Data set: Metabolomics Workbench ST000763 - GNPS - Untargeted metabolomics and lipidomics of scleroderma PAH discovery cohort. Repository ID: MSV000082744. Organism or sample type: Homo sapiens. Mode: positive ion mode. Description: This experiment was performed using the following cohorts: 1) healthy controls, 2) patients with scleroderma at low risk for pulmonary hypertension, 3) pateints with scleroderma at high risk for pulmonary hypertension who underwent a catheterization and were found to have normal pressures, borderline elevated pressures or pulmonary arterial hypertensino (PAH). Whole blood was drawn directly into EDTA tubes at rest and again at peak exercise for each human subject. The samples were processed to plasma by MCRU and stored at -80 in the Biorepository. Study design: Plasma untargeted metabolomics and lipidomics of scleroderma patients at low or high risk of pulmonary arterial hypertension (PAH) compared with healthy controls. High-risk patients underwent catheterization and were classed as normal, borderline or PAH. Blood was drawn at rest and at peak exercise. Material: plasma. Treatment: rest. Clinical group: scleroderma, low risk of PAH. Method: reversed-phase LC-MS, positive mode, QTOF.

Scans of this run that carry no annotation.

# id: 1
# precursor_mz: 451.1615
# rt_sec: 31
idx, mass/charge, relative abundance
1, 155.0699, 6
2, 156.0737, 9
3, 175.0221, 13
4, 331.1264, 19
5, 331.1405, 6
6, 387.1931, 13
7, 390.9850, 10
8, 391.0439, 43
9, 395.1063, 13
10, 415.3127, 6
11, 433.1685, 9
12, 434.1573, 15
13, 434.2097, 100
14, 434.2303, 12

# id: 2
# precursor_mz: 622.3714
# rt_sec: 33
idx, mass/charge, relative abundance
1, 208.1176, 23
2, 208.1443, 14
3, 208.1717, 18
4, 219.1738, 100
5, 387.1748, 10
6, 387.1820, 21
7, 404.2039, 10
8, 437.1719, 17
9, 604.3820, 16
10, 604.4081, 4

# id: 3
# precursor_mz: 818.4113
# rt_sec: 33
idx, mass/charge, relative abundance
1, 119.0855, 11
2, 135.0803, 3
3, 267.1221, 2
4, 281.1389, 6
5, 387.1808, 26
6, 404.2069, 15
7, 415.2125, 100
8, 432.2389, 48
9, 818.4116, 26

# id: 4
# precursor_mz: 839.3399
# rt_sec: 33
idx, mass/charge, relative abundance
1, 425.1366, 28
2, 453.1679, 100
3, 839.3418, 12

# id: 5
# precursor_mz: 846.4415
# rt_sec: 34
idx, mass/charge, relative abundance
1, 119.0856, 14
2, 135.0806, 5
3, 281.1385, 11
4, 295.1180, 3
5, 397.2013, 3
6, 415.2107, 100
7, 432.2378, 47
8, 846.4417, 19

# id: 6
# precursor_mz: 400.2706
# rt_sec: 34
idx, mass/charge, relative abundance
1, 55.0559, 2
2, 83.0914, 5
3, 88.1187, 4
4, 100.1128, 83
5, 233.1927, 4
6, 365.2419, 10
7, 383.1995, 8
8, 400.2646, 100

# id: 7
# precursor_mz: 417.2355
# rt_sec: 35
idx, mass/charge, relative abundance
1, 91.0548, 3
2, 107.0853, 2
3, 117.0681, 2
4, 118.0764, 2
5, 119.0862, 100
6, 120.0892, 56
7, 121.0925, 15
8, 133.0675, 2
9, 134.0699, 2
10, 135.0809, 6
11, 136.0833, 4
12, 137.0853, 2
13, 281.1378, 2
14, 399.2113, 3

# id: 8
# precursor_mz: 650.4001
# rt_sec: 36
idx, mass/charge, relative abundance
1, 119.0880, 2
2, 203.1361, 4
3, 219.1738, 68
4, 236.1310, 6
5, 236.1597, 4
6, 281.1494, 2
7, 387.1794, 6
8, 415.2118, 22
9, 415.2339, 3
10, 432.2404, 7
11, 437.1982, 15
12, 453.1677, 11
13, 454.1773, 21
14, 650.4070, 100

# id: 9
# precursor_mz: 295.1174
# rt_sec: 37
idx, mass/charge, relative abundance
1, 77.0416, 2
2, 97.0271, 4
3, 103.0587, 4
4, 105.0722, 9
5, 107.0885, 5
6, 133.0642, 100
7, 145.0493, 2
8, 149.0215, 11
9, 161.0880, 4
10, 201.0411, 2
11, 277.2107, 13
12, 277.2229, 3
13, 295.1187, 39

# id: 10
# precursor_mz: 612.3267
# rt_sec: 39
idx, mass/charge, relative abundance
1, 91.0551, 6
2, 181.1005, 5
3, 198.1263, 100
4, 198.1583, 6
5, 415.2153, 2
6, 453.1616, 4
7, 551.1241, 2
8, 552.1389, 22
9, 595.1536, 2
10, 612.3318, 68

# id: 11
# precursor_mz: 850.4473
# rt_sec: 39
idx, mass/charge, relative abundance
1, 119.0855, 16
2, 120.0879, 15
3, 415.2120, 34
4, 416.2149, 78
5, 417.2186, 100
6, 418.2222, 69
7, 419.2240, 20
8, 432.2346, 15
9, 433.2417, 35
10, 434.2453, 42
11, 435.2436, 37
12, 436.2478, 20
13, 437.1938, 22
14, 850.4579, 80

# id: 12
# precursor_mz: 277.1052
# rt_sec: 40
idx, mass/charge, relative abundance
1, 55.0547, 7
2, 81.0365, 9
3, 98.9769, 28
4, 119.0883, 7
5, 133.0650, 37
6, 135.0781, 2
7, 157.0124, 10
8, 217.0475, 5
9, 217.0714, 2
10, 259.0905, 10
11, 277.1071, 100

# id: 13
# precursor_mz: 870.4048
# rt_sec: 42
idx, mass/charge, relative abundance
1, 453.1675, 20
2, 454.1719, 40
3, 455.1695, 100
4, 456.1714, 80

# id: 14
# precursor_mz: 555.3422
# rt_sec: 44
idx, mass/charge, relative abundance
1, 139.1247, 18
2, 140.0702, 40
3, 140.1284, 27
4, 141.1043, 43
5, 141.1409, 48
6, 437.1898, 100
7, 438.1956, 38
8, 454.1721, 44
9, 457.1642, 22
10, 495.2092, 23
11, 520.3988, 41
12, 535.1583, 87
13, 538.1378, 59
14, 538.4119, 18

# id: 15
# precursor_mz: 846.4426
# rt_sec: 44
idx, mass/charge, relative abundance
1, 119.0858, 11
2, 135.0806, 4
3, 281.1388, 8
4, 295.1180, 2
5, 397.2004, 2
6, 415.2112, 100
7, 432.2384, 30
8, 846.4434, 13

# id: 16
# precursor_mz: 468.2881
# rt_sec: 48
idx, mass/charge, relative abundance
1, 83.0875, 4
2, 100.1133, 33
3, 133.0640, 2
4, 239.1413, 2
5, 331.1294, 6
6, 377.0924, 5
7, 387.1765, 11
8, 395.1043, 13
9, 415.3301, 3
10, 433.1490, 4
11, 451.1624, 41
12, 451.3628, 1
13, 468.2856, 100

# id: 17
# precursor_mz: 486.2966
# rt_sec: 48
idx, mass/charge, relative abundance
1, 88.0774, 2
2, 88.1155, 2
3, 100.1118, 18
4, 118.1209, 1
5, 119.0915, 1
6, 331.1130, 1
7, 331.1274, 4
8, 387.1884, 10
9, 486.2991, 100

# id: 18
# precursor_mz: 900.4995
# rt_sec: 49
idx, mass/charge, relative abundance
1, 387.1946, 6
2, 415.2229, 6
3, 437.2024, 6
4, 453.1653, 14
5, 454.1709, 21
6, 485.1570, 18
7, 485.1797, 12
8, 485.3215, 10
9, 486.1394, 8
10, 486.1635, 10
11, 486.1884, 11
12, 486.3015, 100
13, 514.3128, 51
14, 900.4883, 5

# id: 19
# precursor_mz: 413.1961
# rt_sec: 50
idx, mass/charge, relative abundance
1, 69.0342, 3
2, 79.0573, 5
3, 105.0713, 10
4, 129.0682, 3
5, 133.0638, 90
6, 135.0758, 13
7, 263.1270, 38
8, 279.1227, 100
9, 395.1849, 10
10, 396.3072, 5

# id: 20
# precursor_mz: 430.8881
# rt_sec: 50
idx, mass/charge, relative abundance
1, 98.9848, 21
2, 119.0885, 4
3, 133.0639, 17
4, 208.9546, 15
5, 210.9500, 11
6, 251.1230, 13
7, 279.1218, 12
8, 280.1183, 6
9, 318.9188, 27
10, 320.9189, 20
11, 320.9296, 8
12, 413.2006, 23
13, 414.2015, 8
14, 430.8894, 100

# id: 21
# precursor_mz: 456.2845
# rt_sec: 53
idx, mass/charge, relative abundance
1, 59.0639, 64
2, 88.0779, 46
3, 88.1138, 100
4, 119.0864, 37
5, 156.1415, 15
6, 261.1187, 16
7, 263.1265, 14
8, 385.3129, 19
9, 403.3157, 55
10, 410.2709, 36
11, 421.3320, 43
12, 438.8727, 15
13, 439.2473, 19
14, 439.3363, 33

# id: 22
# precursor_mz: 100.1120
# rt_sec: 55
idx, mass/charge, relative abundance
1, 53.0422, 4
2, 55.0580, 100
3, 83.0875, 72
4, 100.1144, 74

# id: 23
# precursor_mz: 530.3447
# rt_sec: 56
idx, mass/charge, relative abundance
1, 74.0999, 8
2, 88.0754, 8
3, 88.1134, 14
4, 101.1137, 5
5, 116.1044, 6
6, 261.1106, 4
7, 409.1837, 11
8, 410.1931, 13
9, 418.0793, 5
10, 443.2431, 9
11, 473.1364, 13
12, 474.1486, 66
13, 495.4138, 5
14, 530.3476, 100

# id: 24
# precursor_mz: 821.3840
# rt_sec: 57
idx, mass/charge, relative abundance
1, 407.1854, 100
2, 423.1574, 2
3, 437.1945, 87
4, 453.1687, 17
5, 479.2355, 11
6, 821.3755, 34

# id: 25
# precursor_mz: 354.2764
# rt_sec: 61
idx, mass/charge, relative abundance
1, 88.0767, 13
2, 88.1136, 100
3, 98.9847, 6
4, 155.0457, 3
5, 211.1094, 4
6, 267.1711, 10
7, 354.2769, 40

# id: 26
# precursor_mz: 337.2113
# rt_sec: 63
idx, mass/charge, relative abundance
1, 59.0627, 42
2, 84.0836, 14
3, 119.0843, 13
4, 129.0694, 7
5, 131.0909, 5
6, 133.0662, 50
7, 141.0625, 3
8, 159.1158, 20
9, 187.1108, 20
10, 214.9607, 4
11, 254.1452, 2
12, 279.0915, 15
13, 319.2809, 3
14, 337.2089, 100

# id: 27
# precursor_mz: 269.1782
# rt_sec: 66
idx, mass/charge, relative abundance
1, 80.9721, 9
2, 82.9798, 6
3, 98.9855, 99
4, 100.9888, 100
5, 155.0465, 8
6, 156.0501, 10
7, 157.0536, 28
8, 212.1124, 7
9, 213.1167, 28
10, 269.1777, 56

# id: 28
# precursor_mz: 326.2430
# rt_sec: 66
idx, mass/charge, relative abundance
1, 59.0629, 39
2, 60.0655, 14
3, 60.0839, 12
4, 98.9851, 83
5, 133.0622, 18
6, 133.0743, 3
7, 155.0464, 26
8, 179.1107, 6
9, 211.1093, 33
10, 221.1127, 3
11, 267.1722, 100
12, 309.2454, 6

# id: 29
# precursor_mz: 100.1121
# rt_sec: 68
idx, mass/charge, relative abundance
1, 53.0417, 4
2, 55.0578, 100
3, 83.0878, 72
4, 100.1148, 66

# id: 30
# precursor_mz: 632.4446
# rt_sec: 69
idx, mass/charge, relative abundance
1, 83.0880, 2
2, 100.1127, 27
3, 119.0487, 2
4, 119.0853, 3
5, 155.0451, 2
6, 211.1069, 4
7, 265.1054, 3
8, 267.1721, 13
9, 365.1223, 2
10, 366.2774, 100
11, 399.1846, 5
12, 533.2521, 11
13, 570.1722, 4
